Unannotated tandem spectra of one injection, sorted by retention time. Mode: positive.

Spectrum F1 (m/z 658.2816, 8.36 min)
[138.0582, 215]
[168.0687, 144]
[173.9995, 72]
[183.1599, 72]
[184.0778, 72]
[186.0872, 72]
[194.1773, 72]
[195.9163, 72]
[197.9022, 72]
[198.1751, 72]
[204.0946, 999]
[205.2486, 72]
[217.0904, 72]
[218.8271, 72]
[224.1163, 72]
[227.7496, 72]
[228.0785, 72]
[230.0886, 72]
[231.1856, 72]
[233.1364, 72]
[366.1587, 287]
[658.2811, 144]

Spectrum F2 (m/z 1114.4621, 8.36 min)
[203.8176, 500]
[204.0966, 500]
[213.1247, 500]
[223.2650, 500]
[243.2542, 500]
[256.8243, 500]
[260.2025, 500]
[262.0670, 500]
[269.2617, 500]
[286.2786, 500]
[289.0436, 500]
[307.0220, 500]
[332.3381, 500]
[334.3703, 500]
[351.7519, 500]
[355.7405, 500]
[363.7290, 500]
[393.3050, 500]
[587.2720, 999]
[786.0768, 999]
[911.3699, 999]
[1114.4742, 999]

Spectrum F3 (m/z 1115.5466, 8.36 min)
[70.0680, 186]
[174.1089, 93]
[182.8348, 93]
[184.0759, 93]
[204.0925, 93]
[213.1288, 999]
[214.1292, 93]
[230.0993, 93]
[243.2871, 93]
[248.3062, 93]
[263.7852, 93]
[303.2121, 93]
[306.6700, 93]
[374.2328, 93]
[384.1502, 93]
[388.0550, 93]
[587.8170, 186]
[635.0699, 93]
[894.3647, 186]
[912.3672, 186]
[1049.2943, 186]
[1109.9655, 186]

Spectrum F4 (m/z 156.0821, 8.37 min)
[56.0504, 92]
[66.0350, 21]
[68.0510, 44]
[81.0466, 80]
[82.0543, 191]
[83.0630, 654]
[93.0474, 368]
[95.0618, 87]
[110.0748, 999]

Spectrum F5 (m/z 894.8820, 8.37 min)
[56.0504, 77]
[81.0491, 102]
[82.0555, 212]
[83.0630, 516]
[93.0461, 329]
[95.0632, 102]
[104.0551, 51]
[110.0733, 999]
[142.0229, 51]
[184.0835, 51]
[204.0946, 545]
[222.0990, 51]
[248.3018, 51]
[273.9356, 51]
[350.1643, 77]
[366.1533, 176]
[512.2228, 256]
[528.2109, 77]
[587.2584, 128]
[658.2955, 154]
[731.3109, 77]
[749.3208, 77]

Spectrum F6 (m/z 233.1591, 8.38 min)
[46.0501, 500]
[47.9150, 500]
[56.0524, 999]
[63.0310, 500]
[70.0667, 999]
[72.0569, 500]
[76.0193, 500]
[77.1088, 500]
[84.0856, 500]
[85.0705, 500]
[86.0206, 500]
[86.9813, 500]
[97.0769, 500]
[102.0576, 500]
[109.0156, 500]
[111.0233, 500]
[112.0816, 500]
[125.0332, 500]
[125.8943, 500]
[130.0900, 999]
[144.1577, 500]
[190.1677, 999]

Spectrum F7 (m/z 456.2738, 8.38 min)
[59.0221, 500]
[65.0474, 500]
[70.0373, 500]
[104.0836, 500]
[110.0510, 500]
[115.9425, 500]
[123.1156, 500]
[140.9211, 500]
[141.1564, 500]
[144.0835, 500]
[146.0079, 500]
[149.0892, 500]
[154.1960, 500]
[155.0909, 500]
[183.0531, 500]
[184.0775, 500]
[206.0565, 500]
[222.0086, 500]
[223.8068, 500]
[288.7565, 999]
[377.1823, 999]
[456.2782, 999]

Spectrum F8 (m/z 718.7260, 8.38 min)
[86.1002, 75]
[164.9330, 37]
[173.0643, 37]
[184.0737, 37]
[196.8318, 37]
[201.1097, 37]
[225.8614, 37]
[239.9140, 37]
[240.0163, 37]
[271.0816, 37]
[275.0948, 37]
[278.1427, 37]
[319.8243, 37]
[418.9093, 37]
[430.0363, 37]
[444.8946, 37]
[447.1681, 37]
[448.1970, 37]
[453.8559, 37]
[455.7080, 37]
[528.9630, 75]
[718.7201, 999]

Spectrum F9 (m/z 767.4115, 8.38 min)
[70.0690, 666]
[84.0444, 999]
[258.7080, 666]
[305.7719, 333]
[314.0150, 333]
[324.2150, 333]
[329.8469, 333]
[330.3626, 333]
[335.3393, 333]
[340.1484, 333]
[340.4077, 333]
[343.1877, 333]
[347.3974, 333]
[349.0076, 333]
[432.3446, 666]
[475.7329, 666]
[645.5419, 666]
[646.0776, 666]
[711.4257, 666]
[718.4036, 666]
[718.7352, 999]
[719.0630, 666]

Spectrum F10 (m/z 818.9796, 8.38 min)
[86.1002, 139]
[178.0096, 139]
[184.0794, 139]
[189.7802, 139]
[240.1491, 69]
[568.6621, 139]
[577.8582, 139]
[586.6003, 139]
[586.8557, 139]
[590.3505, 139]
[602.7107, 139]
[635.4161, 139]
[678.7444, 139]
[679.0886, 208]
[698.7787, 139]
[769.4422, 208]
[769.5864, 139]
[769.6917, 139]
[809.1632, 139]
[817.2788, 139]
[817.3793, 139]
[818.9752, 999]

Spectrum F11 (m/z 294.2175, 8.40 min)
[44.9242, 250]
[49.9410, 250]
[57.0672, 250]
[73.0290, 500]
[84.0832, 500]
[86.1030, 500]
[97.0093, 250]
[98.9918, 250]
[107.9633, 250]
[110.0749, 500]
[114.0199, 250]
[115.0411, 500]
[117.9565, 250]
[132.1082, 500]
[164.0754, 500]
[194.1285, 500]
[212.1331, 500]
[213.0203, 500]
[217.1610, 500]
[230.1528, 999]
[240.9496, 749]
[258.1506, 999]

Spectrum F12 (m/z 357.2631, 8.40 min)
[60.0818, 53]
[70.0668, 281]
[72.0821, 107]
[84.0845, 134]
[99.8873, 53]
[115.0411, 27]
[121.1635, 27]
[124.0799, 53]
[129.1032, 53]
[141.8640, 27]
[142.0934, 197]
[152.0816, 80]
[162.1459, 27]
[165.8534, 27]
[170.0881, 53]
[173.1313, 53]
[224.1501, 53]
[226.1260, 53]
[229.1645, 107]
[242.1553, 107]
[298.1873, 53]
[357.2639, 999]

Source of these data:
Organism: Homo sapiens
Mass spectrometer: ABI Sciex 6600 TripleTOF
Study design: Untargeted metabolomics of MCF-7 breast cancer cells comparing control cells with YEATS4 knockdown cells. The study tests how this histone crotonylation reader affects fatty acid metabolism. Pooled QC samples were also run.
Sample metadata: material: breast cancer cells; genotype: wild type; strain: MCF-7; chromatography: Reversed phase; ACQUITY UPLC BEH Amide (100 x 2.1mm,1.7um)
Project: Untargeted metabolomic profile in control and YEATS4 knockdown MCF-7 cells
